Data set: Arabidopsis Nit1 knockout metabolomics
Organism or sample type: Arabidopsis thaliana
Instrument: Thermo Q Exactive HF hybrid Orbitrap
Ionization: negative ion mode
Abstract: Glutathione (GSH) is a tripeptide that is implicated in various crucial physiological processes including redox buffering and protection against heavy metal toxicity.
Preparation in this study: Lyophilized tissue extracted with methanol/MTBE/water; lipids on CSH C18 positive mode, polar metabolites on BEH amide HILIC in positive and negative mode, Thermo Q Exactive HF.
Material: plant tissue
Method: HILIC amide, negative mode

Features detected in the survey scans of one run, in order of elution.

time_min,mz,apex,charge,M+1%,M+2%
1.83,251.9918,2.4e5,-,-,-
1.83,90.9847,2.3e5,-,-,-
1.86,591.1733,3.6e5,1,32,9
1.86,403.0443,2.8e5,1,18,-
1.86,160.8412,2.6e5,-,-,-
1.86,144.9225,1.7e6,-,-,-
1.86,110.9746,5.8e5,-,-,-
1.86,145.0497,2.7e5,1,8,-
1.88,115.9196,1.5e6,-,-,-
1.88,197.8075,8.1e5,1,3,48
1.88,166.0502,5.5e5,1,10,-
1.88,255.8224,3.8e5,-,-,-
1.88,257.8194,3.8e5,-,-,-
1.88,110.9569,2.7e5,-,-,-
1.88,551.1781,2.6e5,-,-,-
1.88,99.9246,2.5e5,-,-,-
1.89,190.0504,2.6e5,-,-,-
1.90,110.9746,1.1e6,-,-,-
1.91,183.0060,7.0e5,1,6,31
1.92,129.0183,2.0e6,1,6,1
1.92,147.0290,1.1e6,1,6,-
1.92,361.0558,9.4e5,1,14,37
1.92,101.9326,6.6e5,-,-,-
1.92,114.9848,2.9e5,-,-,-
1.93,147.0475,4.9e5,1,9,-
1.93,195.0330,4.3e5,-,-,-
1.93,187.8604,3.4e5,-,-,-
1.93,309.1195,2.9e5,1,14,-
1.94,325.0789,1.4e6,1,13,9
1.94,132.8668,9.8e5,-,-,-
1.95,134.8936,1.7e6,-,-,-
1.95,403.0855,1.2e6,1,13,10
1.95,214.8797,8.2e5,-,-,-
1.95,161.9128,6.2e5,-,-,-
1.95,136.8906,5.7e5,-,-,-
1.95,135.8938,2.4e5,-,-,-
1.95,216.8766,2.4e5,-,-,-
1.95,345.0468,2.2e5,1,14,-
1.97,193.0348,3.4e6,1,8,2
1.97,91.0025,2.0e6,-,-,-
1.97,221.8744,5.4e5,-,-,-
1.97,294.0470,2.6e5,-,-,-
1.97,131.0339,2.2e5,-,-,-
1.98,223.8722,4.0e5,-,-,-
1.98,256.0135,2.9e5,-,-,-
1.99,91.0025,2.0e6,-,-,-
1.99,134.8936,1.5e6,-,-,-
1.99,364.1155,1.4e6,1,15,-
1.99,236.0048,1.0e6,1,7,-
1.99,115.0026,9.0e5,-,-,-
1.99,301.1197,5.4e5,1,25,-
1.99,383.0738,4.3e5,1,22,-
1.99,324.0576,3.2e5,-,-,-
1.99,448.1829,2.7e5,1,27,-
1.99,264.0193,2.5e5,-,-,-
2.00,248.9219,7.4e5,-,-,-
2.00,444.0786,5.5e5,1,18,-
2.00,430.0632,5.2e5,1,14,-
2.00,371.0594,3.5e5,-,-,-
2.00,852.2586,3.3e5,1,45,-
2.00,402.0714,2.6e5,-,-,-
2.00,254.0155,2.4e5,-,-,-
2.00,246.9551,2.4e5,-,-,-
2.02,210.0252,2.6e6,1,6,-
2.02,134.8939,1.1e6,-,-,-
2.02,101.0233,6.4e5,-,-,-
2.04,165.0397,5.1e5,-,-,-
2.04,279.0108,2.4e5,-,-,-
2.04,119.0339,2.2e5,-,-,-
2.04,327.0143,2.2e5,-,-,-
2.04,442.0930,1.4e6,-,-,-
2.04,463.1463,7.4e5,1,20,-
2.04,385.0750,7.0e5,-,-,-
2.04,145.0497,3.9e5,-,-,-
2.05,100.9324,2.9e6,-,-,-
2.06,360.0940,5.0e5,-,-,-
2.06,165.0185,4.9e5,-,-,-
2.06,431.0776,4.8e5,-,-,-
2.06,325.9328,3.7e5,-,-,-
2.08,362.0735,7.0e5,-,-,-
2.08,367.0786,5.8e5,1,13,-
2.08,433.1914,5.3e5,-,-,-
2.08,151.0061,4.0e5,-,-,-
2.09,62.2501,2.5e5,-,-,-
2.10,369.0943,4.6e5,-,-,-
2.10,443.0966,3.7e5,-,-,-
2.11,62.5821,3.7e5,-,-,-
2.12,432.1878,2.3e6,-,-,-
2.12,87.0075,1.9e6,-,-,-
2.12,115.9196,1.5e6,-,-,-
2.12,430.1720,9.8e5,-,-,-
2.12,408.1514,8.4e5,-,-,-
2.12,239.0923,6.6e5,-,-,-
2.12,374.0589,6.5e5,-,-,-
2.12,415.0999,6.2e5,-,-,-
2.12,303.8872,3.8e5,-,-,-
2.12,502.1574,3.5e5,-,-,-
2.12,412.1827,2.8e5,-,-,-
2.12,350.0367,2.8e5,-,-,-
2.12,324.0209,2.7e5,-,-,-
2.12,336.8795,2.6e5,-,-,-
2.13,61.5802,4.2e5,-,-,-
2.14,62.5859,6.7e5,-,-,-
2.15,61.3962,7.1e5,-,-,-
2.16,282.0104,7.4e5,-,-,-
2.16,246.9551,3.4e5,-,-,-
2.17,322.0418,1.0e6,-,-,-
2.17,340.0897,4.3e5,-,-,-
2.18,431.1924,6.7e5,-,-,-
2.18,346.0783,1.2e6,-,-,-
2.18,112.0456,2.9e5,-,-,-
2.21,61.3951,9.7e5,-,-,-
2.21,89.0232,4.0e5,-,-,-
2.21,147.0289,2.6e6,-,-,-
2.21,541.1400,3.9e5,-,-,-
2.22,250.8919,2.6e6,-,-,-
2.22,383.0736,2.3e6,1,21,-
2.22,188.9034,1.8e6,-,-,-
2.22,432.1876,1.8e6,1,31,-
2.22,159.8860,1.7e6,-,-,-
2.22,161.8838,1.1e6,-,-,-
2.22,359.0783,6.9e5,-,-,-
2.22,126.0186,4.5e5,-,-,-
2.22,460.1321,4.1e5,-,-,-
2.22,299.8927,3.8e5,-,-,-
2.24,61.3958,1.0e6,-,-,-
2.25,84.0079,1.9e6,-,-,-
2.25,282.9024,8.7e5,-,-,-
2.25,403.0855,6.8e5,-,-,-
2.25,577.1570,6.6e5,-,-,-
2.26,420.1517,1.2e6,1,11,-
2.26,640.1532,8.6e5,1,45,-
2.26,461.0876,8.0e5,-,-,-
2.26,61.5796,4.9e5,-,-,-
2.26,444.0787,4.6e5,-,-,-
2.26,99.0076,4.3e5,-,-,-
2.26,313.0537,3.7e5,-,-,-
2.26,250.0577,3.6e5,-,-,-
2.26,231.9434,3.5e5,-,-,-
2.28,163.9112,5.7e5,-,-,-
2.28,238.0398,3.9e5,-,-,-
2.28,247.8924,3.8e5,-,-,-
2.29,446.1672,5.8e5,-,-,-
2.30,91.0025,1.2e6,-,-,-
2.32,61.5804,7.5e5,-,-,-
2.33,388.0747,1.8e6,1,13,-
2.33,448.1102,1.7e6,-,-,-
2.33,396.1051,1.1e6,-,-,-
2.33,62.3978,7.3e5,-,-,-
2.33,161.9166,2.6e5,-,-,-
2.34,231.9434,4.4e5,-,-,-
2.34,103.9190,2.3e5,-,-,-
2.34,213.9162,2.2e5,-,-,-
2.37,263.0159,2.5e6,-,-,-
2.37,431.0770,1.1e6,-,-,-
2.37,161.9089,2.7e5,-,-,-
2.38,445.0928,9.0e5,-,-,-
2.38,349.0867,8.3e5,-,-,-
2.38,241.9110,6.7e5,-,-,-
2.38,173.9255,4.8e5,-,-,-
2.38,283.0244,4.7e5,-,-,-
2.39,293.1667,4.6e5,-,-,-
2.40,286.8969,7.4e5,-,-,-
2.42,406.0994,1.1e6,-,-,-
2.42,161.9168,2.2e5,-,-,-
2.44,265.9122,1.8e6,-,-,-
2.44,200.0196,1.0e6,-,-,-
2.44,159.9183,9.3e5,-,-,-
2.44,269.9067,7.2e5,-,-,-
2.44,173.0084,6.8e5,-,-,-
2.44,182.0453,5.5e5,-,-,-
2.45,61.3955,1.3e6,-,-,-
2.45,480.1364,1.3e6,-,-,-
2.45,444.0784,5.4e5,-,-,-
2.45,432.1877,4.6e5,-,-,-
2.47,62.5878,1.8e6,-,-,-
2.54,461.0879,1.7e6,-,-,-
2.54,346.0784,5.3e5,-,-,-
2.57,353.1609,7.6e5,-,-,-
2.57,283.0243,6.6e5,-,-,-
2.58,269.9067,8.3e5,-,-,-
2.58,161.9088,2.8e5,-,-,-
2.59,116.9274,1.9e6,-,-,-
2.59,100.9324,1.6e6,-,-,-
2.61,62.3877,2.4e5,-,-,-
2.62,115.9195,1.9e6,-,-,-
2.62,431.0769,1.8e6,-,-,-
2.62,195.0518,1.2e6,-,-,-
2.62,269.9432,4.9e5,-,-,-
2.62,432.1877,4.7e5,-,-,-
2.63,387.0872,1.2e6,-,-,-
2.67,269.9065,7.0e5,-,-,-
2.71,303.8871,8.7e5,-,-,-
2.71,62.3876,3.1e5,-,-,-
2.72,61.3949,1.9e6,-,-,-
2.72,265.9122,1.4e6,-,-,-
2.72,200.0195,1.2e6,-,-,-
2.72,446.1673,6.3e5,-,-,-
2.72,231.9433,5.3e5,-,-,-
2.72,161.9166,3.0e5,-,-,-
2.73,62.5871,1.8e6,-,-,-
2.75,61.5902,2.8e5,-,-,-
2.77,286.8969,5.2e5,-,-,-
2.78,103.9190,5.8e5,-,-,-
2.78,431.0763,5.6e5,-,-,-
2.78,335.0735,3.3e5,-,-,-
2.81,188.9034,1.0e6,-,-,-
2.81,162.9130,2.1e6,-,-,-
2.81,62.5873,2.1e6,-,-,-
2.81,303.8872,7.6e5,-,-,-
2.81,197.9058,5.1e5,-,-,-
2.82,115.9195,1.5e6,-,-,-
2.83,200.0196,9.6e5,-,-,-
2.84,159.9183,8.8e5,-,-,-
2.84,324.0575,8.7e5,-,-,-
2.84,110.9746,5.4e5,-,-,-
2.84,415.0824,7.9e5,-,-,-
2.87,62.3876,2.9e5,-,-,-
2.87,200.0195,7.7e5,-,-,-
2.87,309.0400,6.2e5,-,-,-
2.87,283.0243,4.6e5,-,-,-
2.88,442.0930,9.5e5,-,-,-
2.89,197.9059,3.4e5,-,-,-
2.92,357.1556,1.9e6,-,-,-
2.93,61.3955,1.5e6,-,-,-
2.96,385.1144,2.1e6,-,-,-
2.96,112.0297,6.5e5,-,-,-
2.96,245.0304,2.9e5,-,-,-
2.97,345.0467,8.7e5,-,-,-
2.97,408.0423,8.4e5,-,-,-
2.97,144.9225,6.2e5,-,-,-
2.98,241.9110,2.2e6,-,-,-
2.98,582.1835,1.7e6,-,-,-
2.98,112.0273,1.4e6,-,-,-
2.98,175.0241,1.3e6,-,-,-
2.98,116.9274,1.2e6,-,-,-
2.98,213.9162,9.5e5,-,-,-
2.98,335.0736,7.5e5,-,-,-
2.99,61.3949,2.2e6,-,-,-
2.99,282.9023,8.6e5,-,-,-
3.01,247.8924,6.1e5,-,-,-
3.02,265.9121,1.4e6,-,-,-
3.02,197.9059,9.5e5,-,-,-
3.02,250.8919,3.1e5,-,-,-
3.02,254.0153,3.0e5,-,-,-
3.05,115.9196,1.4e6,-,-,-
3.05,134.8936,3.8e5,-,-,-
3.05,448.1287,3.6e5,-,-,-
3.05,412.0823,2.6e5,-,-,-
3.07,449.1863,2.5e6,-,-,-
3.07,195.0518,3.1e5,-,-,-
3.10,237.1402,2.2e6,-,-,-
3.10,403.0855,2.2e6,-,-,-
3.10,269.9069,1.5e6,-,-,-
3.10,303.8871,1.4e6,-,-,-
3.11,560.2753,1.4e6,-,-,-
3.11,115.9196,1.3e6,-,-,-
3.11,100.9324,9.8e5,-,-,-
3.12,62.3990,7.7e5,-,-,-
3.12,61.5790,7.3e5,-,-,-
3.13,144.9225,3.0e5,-,-,-
3.16,240.0360,3.2e6,-,-,-
3.16,241.9109,2.5e6,-,-,-
3.16,116.9274,1.8e6,-,-,-
3.16,265.9122,1.1e6,-,-,-
3.16,213.9163,9.6e5,-,-,-
3.16,159.9183,8.6e5,-,-,-
3.16,134.8936,6.9e5,-,-,-
3.16,412.0826,5.7e5,-,-,-
3.16,149.9122,3.7e5,-,-,-
3.16,404.0882,2.8e5,-,-,-
3.23,211.0245,2.5e6,-,-,-
3.24,188.9033,1.1e6,-,-,-
3.24,282.9023,8.1e5,-,-,-
3.24,163.9112,3.1e5,-,-,-
3.25,212.0044,6.5e5,-,-,-
3.27,231.9434,8.3e5,-,-,-
3.30,100.9324,8.5e5,-,-,-
3.30,144.9225,3.2e5,-,-,-
3.30,62.5880,1.7e6,-,-,-
3.30,103.9189,9.5e5,-,-,-
3.32,218.1031,2.9e6,-,-,-
3.32,282.1026,7.3e5,-,-,-
3.32,134.8937,6.3e5,-,-,-
3.32,91.0024,2.4e5,-,-,-
3.33,61.3954,2.1e6,-,-,-
3.34,197.9059,1.8e6,-,-,-
3.34,287.0411,2.9e5,-,-,-
3.34,193.9101,2.9e5,-,-,-
3.35,62.5873,2.4e6,-,-,-
3.36,408.0425,9.2e5,-,-,-
3.38,175.0241,2.1e6,-,-,-
3.38,239.9035,1.4e6,-,-,-
3.38,345.0467,1.3e6,-,-,-
3.38,162.9390,1.2e6,-,-,-
3.38,112.0275,6.2e5,-,-,-
3.38,231.9433,3.1e5,-,-,-
3.39,103.9189,1.5e6,-,-,-
3.39,182.0453,4.0e5,-,-,-
3.39,193.9100,3.3e5,-,-,-
3.41,241.9106,3.2e6,-,-,-
3.41,61.3949,2.6e6,-,-,-
3.41,186.9053,2.1e6,-,-,-
3.41,247.8924,1.3e6,-,-,-
3.41,385.1141,1.2e6,-,-,-
3.41,257.8943,6.2e5,-,-,-
3.41,62.5874,2.5e6,-,-,-
3.41,91.0025,2.9e5,-,-,-
3.42,200.0196,3.8e5,-,-,-
3.44,212.0747,2.7e5,-,-,-
3.46,403.0852,3.0e6,-,-,-
3.46,134.8936,3.3e5,-,-,-
3.46,149.9121,6.8e5,-,-,-
3.46,245.9022,3.5e5,-,-,-
3.46,193.9101,3.5e5,-,-,-
3.47,62.3989,6.9e5,-,-,-
3.50,339.1085,3.8e5,-,-,-
3.50,257.8938,3.9e5,-,-,-
3.53,303.8869,2.4e6,-,-,-
3.53,188.9035,1.1e6,-,-,-
3.53,223.0358,1.0e6,-,-,-
3.53,263.9999,7.3e5,-,-,-
3.53,61.5794,3.2e5,-,-,-
3.53,115.9196,1.9e6,-,-,-
3.53,287.0413,3.2e5,-,-,-
3.55,162.9390,1.4e6,-,-,-
3.56,162.9129,2.4e6,-,-,-
3.56,213.9162,2.2e6,-,-,-
3.56,197.9059,2.1e6,-,-,-
3.56,103.9190,1.4e6,-,-,-
3.56,159.9183,1.4e6,-,-,-
3.56,181.9109,1.0e6,-,-,-
3.56,582.1838,6.4e5,-,-,-
3.56,161.9167,3.7e5,-,-,-
3.57,135.9175,3.0e5,-,-,-
3.57,239.9036,1.5e6,-,-,-
3.57,199.9014,1.1e6,-,-,-
3.57,265.9122,1.0e6,-,-,-
3.57,248.9327,7.2e5,-,-,-
3.57,282.9024,7.1e5,-,-,-
3.58,62.5876,2.3e6,-,-,-
3.58,116.9274,2.0e6,-,-,-
3.58,269.9067,1.5e6,-,-,-
3.58,211.9006,1.3e6,-,-,-
3.58,165.9072,1.2e6,-,-,-
3.58,293.9589,7.0e5,-,-,-
3.58,163.9112,3.6e5,-,-,-
3.58,335.0739,2.6e5,-,-,-
3.58,246.8950,2.5e5,-,-,-
3.59,205.9138,1.6e6,-,-,-
3.60,309.1016,2.6e6,-,-,-
3.60,247.8924,1.2e6,-,-,-
3.60,300.0214,9.0e5,-,-,-
3.60,248.8937,8.5e5,-,-,-
3.60,743.4880,7.9e5,-,-,-
3.60,237.0226,6.4e5,-,-,-
3.60,179.9966,2.6e5,-,-,-
3.61,114.0185,1.9e6,-,-,-
3.61,741.4734,1.1e6,1,43,-
3.61,815.5006,8.5e5,-,-,-
3.61,245.9028,5.8e5,-,-,-
3.61,279.9432,5.0e5,-,-,-
3.61,159.8860,4.4e5,-,-,-
3.62,91.0025,1.7e6,-,-,-
3.62,134.8936,2.0e6,-,-,-
3.62,115.0025,7.7e5,-,-,-
3.62,216.8763,4.9e5,-,-,-
3.62,221.0452,2.3e5,-,-,-
3.63,263.0159,1.2e6,1,8,-
3.63,144.9224,1.1e6,-,-,-
3.63,136.8906,6.8e5,-,-,-
3.63,412.1828,6.5e5,1,15,-
3.63,132.8668,5.8e5,-,-,-
3.63,268.9636,5.5e5,-,-,-
3.63,449.1136,2.5e5,-,-,-
3.63,249.8489,2.5e5,-,-,-
3.63,168.8863,2.4e5,-,-,-
3.64,214.8797,1.4e6,-,-,-
3.64,129.0182,7.4e5,-,-,-
3.64,222.8296,5.8e5,-,-,-
3.64,135.8938,2.6e5,-,-,-
3.64,265.9274,2.2e5,-,-,-
3.65,254.9478,1.0e6,-,-,-
3.65,129.0376,8.9e5,-,-,-
3.65,224.8267,5.5e5,-,-,-
3.65,282.0106,4.6e5,-,-,-
3.65,248.9219,4.3e5,-,-,-
3.65,385.0897,3.9e5,1,19,-
3.65,105.0181,2.3e5,-,-,-
3.68,99.0076,6.0e5,-,-,-
3.69,144.9225,1.3e6,-,-,-
3.69,129.0183,1.3e6,-,-,-
3.69,116.9274,7.7e5,-,-,-
3.69,322.0935,4.4e5,-,-,-
3.70,134.8936,1.8e6,-,-,-
3.70,199.8045,1.7e6,1,3,-
3.70,115.0025,8.8e5,-,-,-
3.70,132.8668,7.5e5,-,-,-
3.70,243.9681,5.8e5,-,-,-
3.71,114.0187,9.1e5,1,7,-
